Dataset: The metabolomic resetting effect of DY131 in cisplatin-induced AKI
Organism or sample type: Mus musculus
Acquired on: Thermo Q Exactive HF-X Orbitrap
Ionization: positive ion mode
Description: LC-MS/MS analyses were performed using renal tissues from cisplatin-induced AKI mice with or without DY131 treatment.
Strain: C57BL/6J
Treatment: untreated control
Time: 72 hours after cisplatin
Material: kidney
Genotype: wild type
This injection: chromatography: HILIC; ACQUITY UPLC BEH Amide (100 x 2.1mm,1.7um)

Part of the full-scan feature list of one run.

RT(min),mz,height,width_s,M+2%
5.45,204.1,1.3e8,5,1
5.45,85.0,2.1e6,5,-
5.45,144.1,5.9e5,6,-
5.47,104.1,1.5e7,6,-
5.47,262.2,4.1e6,5,-
5.50,184.1,5.2e5,5,-
5.51,130.1,2.7e6,4,-
5.51,132.1,2.1e6,4,-
5.53,116.1,4.6e7,4,-
5.54,362.1,5.0e5,4,-
5.56,192.0,2.9e6,4,-
5.56,194.0,4.1e5,4,-
5.57,84.9,2.0e6,6,-
5.57,86.9,7.3e5,7,-
5.59,332.9,3.9e7,4,-
5.61,470.8,8.0e5,6,-
5.61,80.0,5.2e5,6,-
5.62,136.9,1.0e8,5,15
5.62,234.9,5.4e7,5,21
5.62,334.9,1.2e7,5,9
5.62,528.8,9.1e6,5,-
5.62,430.9,8.2e6,5,-
5.62,626.8,8.1e6,5,-
5.62,530.8,3.9e6,5,19
5.62,628.8,3.9e6,5,-
5.62,432.9,3.0e6,5,17
5.62,290.9,2.2e6,6,-
5.62,724.8,2.1e6,5,-
5.62,372.8,1.6e6,6,-
5.62,822.8,1.5e6,5,-
5.62,666.8,1.2e6,5,-
5.62,726.8,1.2e6,5,27
5.62,824.8,1.1e6,5,-
5.62,764.7,9.8e5,5,-
5.62,920.8,9.1e5,4,-
5.62,630.8,8.6e5,5,-
5.62,766.7,8.3e5,5,-
5.62,238.9,7.3e5,6,-
5.62,862.7,6.8e5,5,-
5.62,922.7,6.6e5,5,-
5.62,668.8,6.5e5,5,-
5.62,374.8,6.2e5,6,-
5.62,864.7,6.1e5,5,-
5.62,960.7,5.2e5,5,-
5.62,140.9,4.9e5,5,-
5.62,486.8,4.5e5,5,-
5.62,962.7,4.1e5,5,-
5.62,1020.7,4.0e5,4,-
5.64,176.9,1.9e7,8,20
5.64,568.8,6.8e5,6,-
5.64,292.9,6.6e5,6,-
5.65,94.9,6.5e6,10,-
5.65,96.9,8.5e5,10,-
5.67,286.1,6.1e5,3,-
5.68,104.1,5.8e6,5,-
5.70,102.1,1.1e6,12,-
5.71,248.1,1.4e6,5,-
5.73,120.1,6.4e6,12,-
5.74,104.1,7.4e6,6,-
5.74,271.1,5.3e5,4,-
5.76,181.0,1.2e6,30,-
5.76,204.1,5.1e5,8,-
5.77,118.1,9.2e5,26,-
5.79,130.1,8.7e5,27,-
5.82,104.1,4.4e6,22,-
5.82,205.1,2.5e6,4,4
5.82,230.1,6.6e5,5,4
5.84,148.0,4.8e5,3,-
5.85,76.1,2.0e6,5,-
5.85,151.1,1.4e6,4,-
5.87,85.1,3.4e6,5,-
5.87,160.2,9.8e5,4,-
5.90,245.1,3.4e6,4,4
5.90,283.1,1.1e6,5,10
5.90,184.1,9.9e5,5,-
5.90,148.0,8.9e5,11,-
5.90,201.1,4.8e5,5,-
5.90,117.1,4.1e5,4,-
5.92,176.1,5.0e5,4,-
5.93,143.1,3.2e6,4,-
5.93,187.1,1.1e6,4,-
5.95,126.1,5.8e6,7,-
5.95,109.1,1.7e6,7,-
5.95,132.1,7.1e5,6,-
5.97,160.1,3.9e5,12,-
6.00,96.0,4.6e5,26,-
6.01,129.1,6.6e6,4,-
6.01,83.1,3.9e5,7,-
6.06,110.0,5.9e6,4,4
6.06,103.1,4.6e5,6,-
6.08,174.1,5.8e5,13,-
6.08,360.2,4.1e5,3,-
6.09,137.0,4.7e5,7,-
6.12,90.1,1.1e7,4,-
6.12,122.1,4.1e6,5,-
6.12,144.0,1.7e6,5,-
6.12,247.1,7.2e5,3,-
6.14,265.1,7.0e6,5,-
6.14,263.1,1.8e6,6,-
6.16,132.1,1.5e8,4,2
6.16,114.1,1.0e6,6,-
6.17,154.1,3.9e7,4,-
6.17,176.0,2.0e7,4,-
6.17,136.0,1.5e7,4,-
6.17,258.0,2.4e6,3,-
6.17,216.0,1.0e6,4,-
6.17,170.0,8.6e5,6,-
6.17,195.1,6.0e5,3,-
6.17,282.0,5.4e5,5,-
6.18,105.0,5.3e7,5,-
6.18,269.0,4.5e7,5,-
6.18,187.0,4.2e7,5,-
6.18,129.0,3.0e7,5,-
6.18,146.0,1.1e7,5,-
6.18,351.0,9.0e6,5,-
6.18,227.0,7.1e6,5,-
6.18,433.0,6.0e6,4,-
6.18,515.0,3.4e6,4,-
6.18,375.0,3.0e6,6,-
6.18,298.0,9.4e5,4,-
6.18,211.0,4.6e5,5,-
6.20,293.0,7.4e6,5,4
6.20,250.9,2.3e6,5,-
6.20,539.0,2.1e6,4,-
6.20,457.0,1.8e6,4,-
6.20,266.1,1.8e6,5,-
6.20,621.0,1.2e6,4,-
6.20,316.9,1.1e6,5,-
6.20,333.0,1.1e6,4,-
6.20,480.9,8.8e5,4,-
6.20,398.9,8.6e5,4,-
6.20,562.9,8.2e5,4,-
6.20,703.0,5.8e5,5,-
6.20,415.0,5.6e5,4,-
6.22,184.1,2.2e7,4,-
6.22,234.9,8.9e5,6,-
6.22,274.9,6.7e5,8,-
6.22,168.9,6.5e5,6,-
6.22,125.0,4.0e5,5,-
6.25,162.1,1.5e8,5,-
6.25,140.0,1.4e6,4,-
6.25,103.0,4.5e5,5,-
6.26,118.1,2.3e7,5,12
6.26,102.1,6.3e5,7,-
6.28,204.1,6.6e5,4,-
6.31,132.1,6.4e6,7,-
6.32,146.1,2.1e7,4,-
6.32,144.1,1.1e6,5,-
6.34,407.2,1.1e6,4,-
6.34,175.1,4.9e5,6,-
6.37,129.1,5.0e6,4,-
6.37,83.1,4.4e5,7,-
6.40,117.1,2.4e7,4,-
6.40,99.1,3.2e6,4,-
6.42,174.1,5.1e5,23,-
6.42,176.1,4.2e5,6,8
6.42,244.1,4.0e5,4,-
6.43,123.1,1.1e7,9,-
6.43,255.1,6.6e6,7,-
6.45,90.1,4.0e6,4,-
6.48,148.0,2.7e6,8,4
6.48,229.2,8.6e5,5,-
6.48,241.1,5.4e5,4,-
6.49,91.1,5.5e5,16,-
6.51,136.1,2.5e6,29,2
6.51,217.1,1.3e6,5,-
6.51,393.2,9.0e5,4,-
6.51,166.1,8.3e5,6,-
6.51,111.1,5.2e5,27,-
6.51,160.1,5.1e5,5,-
6.54,104.1,1.2e7,4,-
6.54,86.1,3.1e6,4,-
6.54,87.0,2.8e6,4,-
6.57,267.1,1.6e6,4,-
6.57,110.1,3.9e5,5,-
6.59,147.1,4.5e7,6,-
6.59,130.0,2.6e7,6,-
6.59,84.0,5.2e6,6,-
6.59,169.1,3.7e6,6,-
6.59,171.1,2.6e6,6,-
6.59,185.0,1.3e6,6,-
6.59,101.1,8.6e5,6,-
6.59,191.0,7.7e5,7,-
6.60,244.1,1.2e6,5,-
6.60,283.1,1.1e6,5,-
6.60,261.1,1.1e6,5,-
6.60,299.1,8.2e5,4,8
6.63,146.1,3.1e7,5,-
6.63,106.0,1.2e6,7,-
6.67,176.1,9.4e5,4,-
6.68,133.1,2.1e6,6,-
6.71,304.2,2.7e6,4,-
6.71,170.1,2.2e6,5,-
6.71,371.1,1.1e6,5,-
6.71,212.1,9.0e5,4,-
6.71,228.1,5.4e5,4,-
6.73,190.1,2.6e6,4,-
6.73,173.1,6.0e5,5,-
6.74,160.1,1.3e8,5,-
6.74,385.1,8.1e5,4,-
6.77,258.1,2.3e8,5,1
6.77,515.2,1.6e7,4,-
6.77,104.1,8.3e6,5,-
6.77,537.2,2.4e6,4,-
6.77,125.0,8.8e5,5,-
6.77,553.2,6.2e5,4,-
6.77,257.0,6.1e5,5,-
6.79,280.1,8.5e6,5,-
6.79,304.1,3.7e6,4,-
6.79,226.1,3.3e6,6,-
6.79,184.1,2.7e6,5,-
6.79,296.1,1.8e6,6,-
6.79,283.0,1.1e6,6,-
6.79,221.0,5.1e5,5,-
6.79,362.1,4.7e5,4,-
6.80,336.1,1.1e6,5,-
6.80,326.1,9.8e5,8,-
6.80,276.1,5.3e5,3,-
6.80,290.2,4.7e5,5,-
6.82,189.1,4.1e6,4,-
6.82,195.1,1.1e6,5,-
6.83,314.2,1.2e6,4,-
6.83,212.1,4.1e5,3,-
6.85,147.1,3.6e6,6,-
6.85,203.1,1.6e6,3,-
6.85,243.1,1.2e6,6,-
6.85,244.1,9.3e5,4,-
6.87,248.1,2.7e6,4,-
6.87,235.1,5.0e5,7,-
6.88,176.1,3.4e6,5,-
6.88,159.1,2.0e6,5,-
6.90,216.1,7.3e6,4,1
6.90,255.1,3.6e6,4,-
6.90,304.2,1.0e6,4,-
6.90,238.0,6.6e5,5,-
6.90,332.2,4.9e5,4,-
6.91,574.1,5.2e5,4,-
6.94,290.2,5.5e6,4,-
6.94,84.0,2.3e6,5,-
6.96,229.1,1.9e6,5,-
6.97,148.1,1.7e8,5,1
6.97,130.0,3.4e7,5,-
6.97,84.0,2.1e7,4,-
6.97,102.1,9.0e6,5,-
6.97,171.1,3.9e6,5,-
6.97,154.1,1.1e6,5,-
6.99,786.2,2.0e6,4,9
6.99,808.1,4.3e5,3,-
7.02,262.1,3.0e6,4,-
7.02,241.1,1.9e6,5,-
7.03,276.1,1.2e7,4,-
7.03,175.1,2.1e6,5,-
7.07,174.1,4.8e5,9,-
7.07,233.1,4.7e5,5,-
7.08,124.1,8.1e5,38,-
7.10,170.1,5.1e6,40,-
7.11,156.1,5.6e6,29,1
7.11,247.1,4.3e6,4,-
7.11,134.0,4.0e6,7,-
7.11,110.1,1.3e6,21,-
7.11,176.1,1.2e6,4,-
7.11,269.1,4.9e5,4,-
7.11,285.1,4.0e5,4,-
7.14,242.1,3.2e6,5,-
7.14,361.2,7.5e5,3,-
7.14,252.1,5.8e5,5,6
7.16,384.1,1.3e6,5,-
7.17,162.1,4.7e6,5,-
7.17,144.1,1.2e6,5,-
7.17,304.1,1.1e6,4,-
7.17,233.1,5.3e5,5,-
7.17,116.1,4.0e5,6,-
7.19,306.2,1.8e6,4,2
7.19,128.1,8.4e5,73,-
7.21,470.0,1.1e6,4,-
7.22,241.1,3.6e6,5,-
7.22,195.1,9.1e5,17,-
7.22,111.1,6.2e5,34,-
7.27,245.1,8.7e5,4,-
7.28,143.1,2.5e6,10,-
7.28,261.1,1.8e6,5,-
7.28,286.1,1.1e6,11,-
7.30,344.1,5.1e5,4,-
7.33,227.1,9.6e5,5,-
7.38,205.1,4.9e6,5,-
7.39,229.1,2.5e6,5,10
7.41,560.1,1.4e6,4,-
7.41,182.1,4.8e5,9,-
7.44,562.1,1.3e6,4,-
7.47,348.1,5.1e6,3,4
7.47,360.1,7.2e5,4,-
7.49,143.1,2.8e6,9,-
7.50,348.1,1.1e7,5,2
7.50,282.1,4.5e5,4,-
7.52,136.1,3.1e6,69,-
7.52,347.2,5.8e5,4,-
7.54,276.1,1.3e6,5,-
7.55,241.0,4.2e6,8,7
7.55,332.1,1.8e6,4,-
7.57,173.0,3.0e6,5,-
7.57,204.1,2.5e6,4,-
7.57,99.0,1.7e6,5,-
7.57,138.1,1.5e6,4,4
7.57,186.1,1.2e6,4,-
7.57,140.0,1.1e6,5,-
7.57,333.1,9.3e5,5,-
7.57,608.1,6.2e5,4,-
7.57,144.1,5.6e5,4,-
7.57,96.0,4.2e5,7,-
7.60,261.1,1.1e6,4,-
7.61,664.1,2.3e6,4,6
7.69,325.0,4.6e5,5,6
7.72,247.1,8.9e6,8,1
7.72,345.1,1.9e6,7,-
7.72,180.1,1.2e6,4,-
7.72,363.1,4.1e5,6,-
7.74,489.1,1.8e6,4,-
7.79,137.0,4.1e6,6,1
7.79,358.1,3.7e6,5,3
7.80,349.1,2.9e6,6,-
7.80,586.2,5.8e5,5,-
7.82,143.1,2.1e6,12,-
7.82,122.1,4.7e5,20,-
7.83,405.0,5.4e5,7,-
7.83,237.1,4.7e5,8,-
7.86,284.1,4.3e5,6,-
7.96,112.1,6.9e5,6,-
7.96,192.0,4.3e5,4,-
7.97,324.1,6.1e5,6,-
7.99,180.0,1.1e6,14,-
8.01,428.0,1.3e6,6,-
8.02,234.1,6.7e6,5,-
8.02,123.1,3.2e6,15,-
8.05,277.1,6.1e5,4,-
8.07,142.0,1.1e7,6,-
8.07,248.1,9.2e5,5,-
8.07,283.0,6.7e5,6,-
8.07,327.1,5.4e5,5,-
8.08,335.1,8.6e5,3,-
8.11,223.1,8.9e5,6,-
8.11,290.1,7.0e5,5,-
8.11,112.1,6.0e5,7,-
8.11,305.1,5.4e5,5,-
8.21,247.1,7.0e6,7,-
8.30,184.1,1.3e8,8,1
8.30,262.0,4.3e6,11,4
8.30,367.1,2.7e6,6,-
8.30,206.1,8.0e5,8,-
8.30,125.0,7.9e5,8,-
8.30,286.1,5.3e5,11,-
8.30,86.1,5.3e5,8,-
8.32,104.1,5.5e5,58,-
8.32,319.2,4.4e5,6,-
8.33,338.1,4.2e5,5,-
8.39,389.1,7.7e5,5,-
8.49,234.1,3.8e6,7,-
8.52,203.1,1.5e6,6,-
8.52,345.1,8.4e5,7,4
8.52,143.1,5.7e5,6,-
8.52,195.1,5.7e5,9,-
8.53,243.1,3.7e6,8,-
8.53,128.1,7.7e5,17,-
8.53,156.1,7.2e5,9,-
8.53,145.1,4.8e5,7,-
8.77,242.6,2.0e6,5,-
8.82,175.1,1.0e7,12,-
8.93,170.1,1.5e6,83,-
8.95,156.1,1.1e6,48,-
8.95,174.1,4.3e5,7,-
8.96,147.1,2.8e6,8,-
8.96,130.1,1.2e6,8,-
8.96,84.1,4.3e5,9,-
9.01,189.2,1.6e6,8,-
9.14,246.2,5.0e6,5,-
9.20,357.2,4.4e5,6,-
9.83,181.0,4.6e5,20,-
9.92,226.2,7.1e5,68,-
9.96,208.2,4.7e5,91,-
9.97,169.1,5.6e5,93,-
11.34,136.1,8.0e5,48,-
